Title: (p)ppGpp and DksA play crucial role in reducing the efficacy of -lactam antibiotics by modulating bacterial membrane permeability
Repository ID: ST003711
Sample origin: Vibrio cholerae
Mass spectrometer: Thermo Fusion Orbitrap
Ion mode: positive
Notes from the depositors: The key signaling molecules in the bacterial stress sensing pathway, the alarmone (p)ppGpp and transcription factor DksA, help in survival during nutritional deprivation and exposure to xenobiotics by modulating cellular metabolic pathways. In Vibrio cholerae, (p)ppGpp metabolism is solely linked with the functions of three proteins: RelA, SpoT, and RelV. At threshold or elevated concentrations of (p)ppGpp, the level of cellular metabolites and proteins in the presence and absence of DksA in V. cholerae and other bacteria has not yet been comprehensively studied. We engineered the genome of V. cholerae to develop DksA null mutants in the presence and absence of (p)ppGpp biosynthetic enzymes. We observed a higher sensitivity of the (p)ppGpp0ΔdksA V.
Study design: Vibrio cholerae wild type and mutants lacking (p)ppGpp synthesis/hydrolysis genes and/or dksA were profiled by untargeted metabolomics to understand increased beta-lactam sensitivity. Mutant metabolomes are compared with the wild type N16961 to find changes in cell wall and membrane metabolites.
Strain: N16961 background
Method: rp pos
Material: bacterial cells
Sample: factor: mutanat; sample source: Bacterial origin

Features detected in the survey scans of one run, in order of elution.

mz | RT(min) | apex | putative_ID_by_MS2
771.5156 | 10.38 | 5.5e4 |
228.1959 | 10.38 | 4.8e4 |
475.2972 | 10.38 | 3.9e4 |
401.4102 | 10.38 | 3.8e4 |
372.3111 | 10.38 | 3.7e4 |
523.6564 | 10.41 | 3.8e4 |
449.3603 | 10.41 | 3.6e4 |
316.3092 | 10.44 | 1.3e5 |
704.4863 | 10.44 | 1.2e5 |
577.5197 | 10.44 | 7.4e4 |
221.1900 | 10.44 | 5.7e4 |
591.4962 | 10.44 | 5.4e4 |
427.3783 | 10.44 | 4.9e4 |
673.4803 | 10.44 | 4.9e4 |
749.5337 | 10.44 | 4.1e4 |
395.2405 | 10.44 | 3.7e4 |
718.5384 | 10.47 | 2.6e6 | PE 34:1, C39H76NO8P [M+H]+
740.5203 | 10.47 | 2.5e5 |
315.1567 | 10.47 | 1.6e5 |
651.5671 | 10.47 | 1.4e5 | C39H75N2O5+
293.1749 | 10.47 | 1.3e5 |
551.5038 | 10.47 | 8.0e4 |
312.3262 | 10.47 | 8.0e4 |
370.7576 | 10.47 | 3.6e4 |
752.5204 | 10.47 | 3.5e4 |
205.1587 | 10.50 | 3.8e5 | C14H21O+
123.0805 | 10.50 | 8.3e4 |
452.2774 | 10.53 | 2.1e6 | LPE 16:1, C21H42NO7P [M+H]+
270.3156 | 10.53 | 5.0e5 | C18H40N+
474.2592 | 10.53 | 1.9e5 | C21H42NO7P [M+Na]+
311.2582 | 10.53 | 1.0e5 | C19H35O3+
378.7465 | 10.53 | 8.4e4 |
328.3211 | 10.53 | 8.2e4 |
321.2400 | 10.53 | 7.6e4 |
281.2476 | 10.53 | 5.2e4 |
766.5356 | 10.53 | 4.5e4 |
284.3312 | 10.53 | 3.8e4 |
384.3474 | 10.56 | 2.5e6 | C23H46NO3+
406.3293 | 10.56 | 1.0e6 | C23H45NNaO3+
338.3418 | 10.56 | 8.2e5 | C22H44NO+
789.6692 | 10.56 | 6.8e4 |
545.4161 | 10.56 | 6.4e4 |
721.5471 | 10.56 | 4.9e4 |
513.6433 | 10.56 | 4.9e4 |
447.3468 | 10.56 | 4.2e4 |
429.4052 | 10.56 | 4.1e4 |
745.5571 | 10.59 | 2.1e5 |
486.3790 | 10.59 | 1.5e5 | C27H52NO6+
466.5347 | 10.59 | 1.4e5 | C32H68N+
286.3105 | 10.59 | 7.8e4 |
563.2653 | 10.59 | 6.7e4 |
522.5973 | 10.59 | 4.4e4 |
309.2037 | 10.62 | 3.8e5 | C16H30NaO4+
335.1652 | 10.62 | 2.8e5 |
357.1471 | 10.62 | 2.2e5 | C24H21O3+
505.2537 | 10.62 | 8.7e4 |
287.2217 | 10.62 | 6.9e4 |
304.2483 | 10.62 | 6.5e4 |
341.2000 | 10.62 | 5.0e4 |
319.2242 | 10.62 | 3.9e4 |
537.5354 | 10.62 | 3.7e4 |
483.2718 | 10.65 | 9.1e4 |
580.4449 | 10.65 | 6.7e4 |
465.2613 | 10.65 | 5.3e4 |
531.4079 | 10.65 | 5.1e4 |
575.4896 | 10.65 | 4.9e4 |
553.3897 | 10.65 | 4.9e4 |
431.1550 | 10.65 | 4.4e4 |
377.1969 | 10.65 | 4.3e4 |
415.1826 | 10.65 | 3.6e4 |
284.2948 | 10.68 | 5.1e5 |
744.5536 | 10.68 | 4.7e5 |
676.4913 | 10.68 | 2.5e5 | PE 31:1, C36H70NO8P [M+H]+
293.2087 | 10.68 | 1.2e5 |
259.2057 | 10.68 | 1.2e5 |
650.4756 | 10.68 | 7.0e4 |
355.2150 | 10.68 | 5.8e4 |
306.2768 | 10.68 | 5.6e4 |
746.5641 | 10.71 | 4.5e4 |
307.1905 | 10.71 | 4.5e4 |
329.1724 | 10.71 | 4.0e4 |
664.4924 | 10.74 | 1.1e5 |
228.2322 | 10.74 | 8.1e4 |
363.7228 | 10.77 | 2.6e5 |
364.2612 | 10.77 | 1.4e5 |
321.2400 | 10.77 | 7.7e4 |
313.2738 | 10.77 | 4.8e4 |
319.2844 | 10.77 | 3.8e4 |
421.2231 | 10.77 | 3.5e4 |
688.4916 | 10.80 | 1.1e7 |
399.3583 | 10.80 | 8.2e5 |
710.4729 | 10.80 | 6.3e5 |
283.2632 | 10.80 | 1.4e5 |
355.7340 | 10.80 | 1.2e5 |
299.2581 | 10.80 | 8.4e4 |
691.4984 | 10.80 | 8.2e4 |
323.2557 | 10.80 | 7.1e4 |
371.2583 | 10.80 | 6.4e4 |
371.7089 | 10.80 | 6.1e4 |
303.2320 | 10.80 | 5.4e4 |
507.2716 | 10.83 | 1.3e5 |
485.2897 | 10.83 | 1.3e5 |
438.5034 | 10.83 | 6.9e4 |
707.4646 | 10.83 | 5.1e4 |
465.2494 | 10.83 | 3.5e4 |
463.3030 | 10.89 | 8.0e4 |
350.7150 | 10.89 | 7.6e4 |
366.3731 | 10.89 | 7.6e4 |
328.2847 | 10.89 | 7.0e4 |
419.2769 | 10.89 | 6.0e4 |
678.4777 | 10.89 | 5.7e4 |
458.3477 | 10.89 | 4.8e4 |
727.4609 | 10.89 | 4.2e4 |
282.2792 | 10.89 | 3.6e4 |
590.4264 | 10.92 | 8.8e4 |
546.4002 | 10.92 | 8.2e4 |
507.3293 | 10.92 | 7.5e4 |
595.3819 | 10.92 | 7.5e4 |
634.4530 | 10.92 | 7.3e4 |
551.3555 | 10.92 | 7.2e4 |
639.4081 | 10.92 | 6.8e4 |
502.3739 | 10.92 | 6.0e4 |
683.4343 | 10.92 | 4.7e4 |
365.7386 | 10.92 | 4.1e4 |
608.4289 | 10.92 | 3.7e4 |
342.7263 | 10.92 | 3.7e4 |
662.4760 | 10.95 | 4.1e6 |
693.5258 | 10.95 | 6.1e5 |
684.4576 | 10.95 | 1.9e5 |
714.5048 | 10.95 | 8.2e4 |
584.5251 | 10.95 | 5.0e4 |
261.2213 | 10.95 | 4.7e4 |
349.1809 | 10.98 | 1.5e5 |
371.1628 | 10.98 | 9.6e4 |
589.4804 | 10.98 | 4.1e4 |
376.1741 | 10.98 | 3.8e4 |
730.5378 | 11.01 | 5.1e5 | PE 35:2, C40H76NO8P [M+H]+
769.4992 | 11.01 | 1.4e5 | C40H75O10P [M+Na]+
428.3374 | 11.01 | 1.1e5 |
310.3105 | 11.01 | 8.6e4 |
647.4649 | 11.01 | 5.4e4 |
450.3191 | 11.01 | 4.1e4 |
256.2635 | 11.04 | 9.9e5 |
496.3399 | 11.04 | 1.7e5 | LPC 16:0, C24H50NO7P [M+H]+
556.4420 | 11.04 | 1.5e5 |
480.3085 | 11.04 | 1.5e5 | LPE 18:1, C23H46NO7P [M+H]+
600.4679 | 11.04 | 1.4e5 |
764.5436 | 11.04 | 1.2e5 | PG 34:2, C40H75O10P [M+NH4]+
605.4232 | 11.04 | 9.9e4 |
576.5069 | 11.04 | 8.3e4 |
644.4946 | 11.04 | 8.1e4 |
649.4499 | 11.04 | 7.1e4 |
336.3261 | 11.04 | 7.0e4 |
539.4154 | 11.04 | 4.7e4 |
693.4761 | 11.04 | 4.5e4 |
583.4417 | 11.04 | 3.9e4 |
615.4959 | 11.04 | 3.5e4 |
454.2928 | 11.07 | 2.7e6 | LPE 16:0, C21H44NO7P [M+H]+
515.4130 | 11.07 | 2.1e5 |
476.2747 | 11.07 | 1.4e5 |
704.5226 | 11.07 | 8.6e4 |
610.5402 | 11.07 | 3.8e4 |
381.2975 | 11.10 | 4.7e4 |
352.3210 | 11.10 | 4.2e4 |
338.3418 | 11.13 | 5.3e6 |
360.3237 | 11.13 | 6.0e5 |
675.6762 | 11.13 | 1.2e5 |
416.3558 | 11.13 | 8.8e4 |
284.2948 | 11.16 | 1.1e6 | C18H38NO+
385.2925 | 11.16 | 3.9e5 |
341.2662 | 11.16 | 2.4e5 |
363.3105 | 11.16 | 2.0e5 |
380.3371 | 11.16 | 1.8e5 |
319.2844 | 11.16 | 1.2e5 |
336.3109 | 11.16 | 1.0e5 |
606.4270 | 11.16 | 4.1e4 |
429.3188 | 11.19 | 4.0e5 |
473.3449 | 11.19 | 2.9e5 |
468.3896 | 11.19 | 2.3e5 |
424.3634 | 11.19 | 2.1e5 |
512.4158 | 11.19 | 2.0e5 | C26H58NO8+
517.3712 | 11.19 | 1.9e5 |
561.3974 | 11.19 | 1.4e5 |
407.3370 | 11.19 | 1.1e5 |
451.3630 | 11.19 | 1.1e5 |
495.3893 | 11.19 | 7.5e4 |
480.3087 | 11.22 | 9.5e5 | LPE 18:1, C23H46NO7P [M+H]+
660.4600 | 11.22 | 3.3e5 | PE 30:2, C35H66NO8P [M+H]+
494.5660 | 11.25 | 1.3e5 |
712.4887 | 11.28 | 7.1e5 |
709.9819 | 11.28 | 1.3e5 |
372.7168 | 11.28 | 7.8e4 |
717.4677 | 11.28 | 5.1e4 |
690.5072 | 11.31 | 2.1e7 |
701.4922 | 11.31 | 4.8e4 |
312.3262 | 11.31 | 3.9e4 |
526.4315 | 11.34 | 2.0e5 |
443.3344 | 11.34 | 2.0e5 |
356.7419 | 11.34 | 1.6e5 |
575.4131 | 11.34 | 1.2e5 |
614.4842 | 11.34 | 1.2e5 |
465.3788 | 11.34 | 1.0e5 | C25H53O7+
399.3083 | 11.34 | 8.8e4 |
619.4391 | 11.34 | 8.4e4 |
509.4050 | 11.34 | 7.4e4 |
658.5108 | 11.34 | 6.6e4 |
421.3526 | 11.34 | 6.4e4 |
377.3262 | 11.34 | 5.7e4 |
394.3529 | 11.34 | 5.1e4 |
467.2770 | 11.34 | 5.0e4 |
702.5350 | 11.34 | 3.9e4 |
707.4912 | 11.34 | 3.6e4 |
597.4577 | 11.34 | 3.5e4 |
487.3607 | 11.36 | 2.1e5 |
482.4053 | 11.36 | 2.0e5 |
709.4802 | 11.36 | 1.7e5 |
531.3869 | 11.36 | 1.6e5 |
570.4578 | 11.36 | 1.6e5 | C29H64NO9+
438.3791 | 11.36 | 1.3e5 |
485.2875 | 11.36 | 5.8e4 |
553.4311 | 11.36 | 5.3e4 |
413.2875 | 11.36 | 4.0e4 |
427.3896 | 11.39 | 3.2e5 |
685.7106 | 11.39 | 3.6e4 |
364.7307 | 11.42 | 4.6e5 |
256.2635 | 11.42 | 3.4e5 | Palmitamide, C16H33NO [M+H]+
356.3524 | 11.42 | 1.5e5 | C22H46NO2+
378.3347 | 11.42 | 4.0e4 |
410.4721 | 11.42 | 3.7e4 |
695.3545 | 11.42 | 3.7e4 |
662.4758 | 11.48 | 1.9e6 |
101.0962 | 11.48 | 1.6e5 |
732.5173 | 11.51 | 1.1e5 | C39H75NO9P+
350.7150 | 11.51 | 8.2e4 |
695.4634 | 11.51 | 4.6e4 |
532.4395 | 11.54 | 2.9e5 |
625.5516 | 11.54 | 1.2e5 |
259.2057 | 11.54 | 1.0e5 |
684.4579 | 11.54 | 8.0e4 |
336.3261 | 11.54 | 7.1e4 |
736.5122 | 11.57 | 1.3e5 | PG 32:2, C38H71O10P [M+NH4]+
720.4894 | 11.57 | 6.6e4 |
511.3033 | 11.57 | 4.0e4 |
537.3948 | 11.60 | 2.9e5 |
547.4721 | 11.60 | 2.9e5 | C35H63O4+
87.0806 | 11.60 | 1.1e5 | C5H11O+
575.5034 | 11.63 | 2.1e5 |
228.2323 | 11.63 | 2.0e5 |
741.4678 | 11.63 | 1.7e5 | C38H71O10P [M+Na]+
769.4992 | 11.63 | 1.4e5 | C40H75O10P [M+Na]+
339.1844 | 11.63 | 5.7e4 |
746.5691 | 11.63 | 3.5e4 |
718.5383 | 11.66 | 1.7e6 | PE 34:1, C39H76NO8P [M+H]+
743.4836 | 11.66 | 4.7e5 | C38H73O10P [M+Na]+
738.5281 | 11.66 | 2.7e5 | PG 32:1, C38H73O10P [M+NH4]+
719.4859 | 11.66 | 1.5e5 |
747.5171 | 11.66 | 1.3e5 | C40H76O10P+
547.4585 | 11.66 | 1.2e5 |
552.4136 | 11.66 | 1.2e5 |
530.4317 | 11.66 | 6.3e4 |
771.5159 | 11.66 | 6.0e4 |
749.5339 | 11.66 | 5.4e4 |
715.4521 | 11.66 | 4.1e4 |
549.4879 | 11.69 | 8.5e5 | C35H66O5 [M+H-H2O]+
353.2663 | 11.69 | 2.1e5 |
282.2792 | 11.69 | 1.8e5 |
634.4442 | 11.69 | 1.4e5 | PE 28:1, C33H64NO8P [M+H]+
577.5197 | 11.69 | 1.1e5 |
521.4565 | 11.69 | 8.7e4 |
331.2843 | 11.69 | 4.5e4 |
785.4635 | 11.69 | 4.1e4 |
673.4805 | 11.72 | 5.1e4 |
370.7575 | 11.72 | 3.6e4 |
391.2844 | 11.75 | 6.6e5 |
413.2663 | 11.75 | 4.7e5 |
721.5015 | 11.75 | 4.0e5 | C38H73O10P [M+H]+
378.7463 | 11.75 | 2.0e5 |
757.4322 | 11.75 | 5.8e4 |
759.4480 | 11.78 | 1.7e5 |
584.4733 | 11.78 | 4.2e4 |
457.3501 | 11.81 | 8.6e4 |
501.3763 | 11.81 | 6.0e4 |
496.4209 | 11.81 | 5.3e4 |
540.4471 | 11.81 | 5.3e4 |
545.4027 | 11.81 | 4.3e4 |
452.3947 | 11.81 | 4.3e4 |
413.3239 | 11.81 | 3.7e4 |
270.2792 | 11.84 | 8.9e4 |
133.0347 | 11.87 | 2.4e5 |
765.4654 | 11.87 | 4.7e4 |
162.9737 | 11.87 | 4.2e4 |
103.9782 | 11.87 | 3.9e4 |
116.9861 | 11.90 | 1.1e6 |
134.9966 | 11.90 | 4.7e5 |
84.9599 | 11.90 | 4.2e5 |
102.9704 | 11.90 | 1.2e5 |
162.9914 | 11.90 | 8.4e4 |
101.0085 | 11.90 | 4.9e4 |
166.9849 | 11.90 | 4.7e4 |
149.0123 | 11.93 | 4.8e5 |
101.0033 | 11.93 | 8.0e4 |
120.9809 | 11.93 | 4.5e4 |
172.9787 | 11.96 | 3.6e4 |
283.2244 | 11.99 | 2.2e5 | C15H32NaO3+
297.2401 | 12.02 | 3.9e5 |
301.1687 | 12.02 | 1.3e5 |
140.9525 | 12.02 | 5.9e4 |
441.2977 | 12.05 | 3.9e4 |
142.9494 | 12.05 | 3.6e4 |
162.9914 | 12.07 | 8.1e4 |
184.0581 | 12.10 | 3.9e4 |
221.1536 | 12.16 | 4.6e4 | C14H21O2+
127.0347 | 12.25 | 8.0e4 |
155.0295 | 12.25 | 7.4e4 |
141.0139 | 12.28 | 3.6e4 |
153.0339 | 12.64 | 6.7e4 |
125.0390 | 12.78 | 1.8e5 |
181.0288 | 12.78 | 5.1e4 |
